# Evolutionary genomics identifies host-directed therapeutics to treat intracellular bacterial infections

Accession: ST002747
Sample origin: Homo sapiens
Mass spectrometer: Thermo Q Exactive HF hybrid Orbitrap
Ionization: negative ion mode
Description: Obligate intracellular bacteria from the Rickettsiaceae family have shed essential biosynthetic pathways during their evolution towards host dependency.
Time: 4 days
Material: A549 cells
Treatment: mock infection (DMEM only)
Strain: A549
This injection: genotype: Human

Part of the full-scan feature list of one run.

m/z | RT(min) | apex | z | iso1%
222.8112 | 1.11 | 3.5e5 | - | -
90.9875 | 1.11 | 2.4e5 | - | -
523.2631 | 1.11 | 2.1e5 | 1 | 38
468.3022 | 1.11 | 1.9e5 | - | -
215.0925 | 1.11 | 1.8e5 | - | -
116.9208 | 1.11 | 1.8e5 | - | -
311.1686 | 1.11 | 1.7e5 | - | -
116.3265 | 1.11 | 1.7e5 | - | -
236.1054 | 1.11 | 1.5e5 | - | -
185.0455 | 1.11 | 1.5e5 | - | -
230.8430 | 1.11 | 1.4e5 | - | -
282.8223 | 1.11 | 1.4e5 | 3 | 27
116.3291 | 1.11 | 1.2e5 | - | -
185.1182 | 1.11 | 1.2e5 | - | -
88.0040 | 1.11 | 1.1e5 | - | -
103.0401 | 1.11 | 1.1e5 | - | -
221.1545 | 1.11 | 1.0e5 | - | -
100.9336 | 1.11 | 1.2e6 | - | -
144.9234 | 1.11 | 1.0e6 | - | -
171.1026 | 1.11 | 5.0e5 | 1 | 9
197.1183 | 1.11 | 2.4e5 | - | -
173.9261 | 1.11 | 2.2e5 | - | -
259.0010 | 1.11 | 2.1e5 | - | -
227.1289 | 1.11 | 1.9e5 | - | -
353.0490 | 1.11 | 1.9e5 | - | -
257.1395 | 1.11 | 1.2e5 | - | -
117.9286 | 1.11 | 1.1e5 | - | -
112.9883 | 1.11 | 1.0e5 | - | -
68.0142 | 1.11 | 1.0e5 | - | -
80.9749 | 1.12 | 4.9e5 | - | -
353.2005 | 1.12 | 4.3e5 | - | -
157.8721 | 1.12 | 2.1e5 | - | -
426.9679 | 1.12 | 1.7e5 | - | -
128.0352 | 1.12 | 1.5e5 | - | -
323.0136 | 1.12 | 1.3e5 | - | -
91.0203 | 1.13 | 1.9e5 | - | -
113.0086 | 1.13 | 1.2e5 | - | -
169.8340 | 1.13 | 1.0e5 | - | -
375.2422 | 1.14 | 1.2e6 | 1 | 21
297.2435 | 1.14 | 1.0e6 | 1 | 20
299.2592 | 1.14 | 8.5e5 | 1 | 19
211.0976 | 1.14 | 2.6e5 | - | -
402.2611 | 1.14 | 2.3e5 | - | -
194.9886 | 1.14 | 1.9e5 | - | -
407.2529 | 1.14 | 1.7e5 | - | -
453.2586 | 1.14 | 1.6e5 | - | -
243.1966 | 1.14 | 1.6e5 | - | -
213.1132 | 1.14 | 1.6e5 | - | -
183.1026 | 1.14 | 1.4e5 | - | -
101.9337 | 1.14 | 1.3e5 | - | -
273.0168 | 1.14 | 1.2e5 | - | -
116.9285 | 1.14 | 9.5e5 | - | -
127.0149 | 1.14 | 3.6e5 | - | -
213.0152 | 1.14 | 2.0e5 | - | -
291.0075 | 1.14 | 1.7e5 | - | -
227.0925 | 1.14 | 1.5e5 | - | -
132.9234 | 1.14 | 1.3e5 | - | -
257.1030 | 1.14 | 1.2e5 | - | -
145.9235 | 1.14 | 1.1e5 | - | -
345.1471 | 1.14 | 1.0e5 | - | -
229.1445 | 1.15 | 3.0e5 | - | -
313.2385 | 1.15 | 1.1e5 | - | -
215.1651 | 1.16 | 2.2e5 | - | -
371.0596 | 1.16 | 1.4e5 | - | -
285.2436 | 1.16 | 1.4e5 | - | -
182.0095 | 1.16 | 9.6e5 | 1 | 8
307.2046 | 1.16 | 5.8e5 | 1 | 20
351.2178 | 1.16 | 4.8e5 | 1 | 20
339.2153 | 1.16 | 3.7e5 | 1 | 26
329.1866 | 1.16 | 2.5e5 | 1 | 16
432.0694 | 1.16 | 1.8e5 | - | -
396.0925 | 1.16 | 1.7e5 | - | -
387.1943 | 1.16 | 1.6e5 | - | -
434.0663 | 1.16 | 1.5e5 | - | -
398.0899 | 1.16 | 1.1e5 | - | -
199.0975 | 1.17 | 5.5e5 | 1 | 12
163.0400 | 1.17 | 3.9e5 | - | -
311.1866 | 1.17 | 3.2e5 | - | -
273.1344 | 1.17 | 2.2e5 | - | -
269.2124 | 1.17 | 1.9e5 | - | -
149.0243 | 1.17 | 1.5e5 | - | -
479.2839 | 1.17 | 1.4e5 | 1 | 40
257.2122 | 1.17 | 1.3e5 | - | -
92.9280 | 1.18 | 4.6e5 | - | -
201.1495 | 1.18 | 1.8e5 | - | -
397.2263 | 1.18 | 1.7e5 | - | -
255.0874 | 1.18 | 1.6e5 | - | -
243.1966 | 1.18 | 1.5e5 | - | -
108.0454 | 1.18 | 1.4e5 | - | -
136.0403 | 1.18 | 1.4e5 | - | -
285.2072 | 1.19 | 4.5e5 | 1 | 17
134.8651 | 1.19 | 3.8e5 | - | -
197.0819 | 1.19 | 2.7e5 | - | -
259.1187 | 1.19 | 2.1e5 | - | -
158.8466 | 1.19 | 2.0e5 | - | -
209.0042 | 1.19 | 1.8e5 | - | -
297.8691 | 1.19 | 1.4e5 | - | -
371.2441 | 1.19 | 1.3e5 | - | -
98.0248 | 1.19 | 1.2e5 | - | -
164.8360 | 1.19 | 9.3e5 | 1 | 3
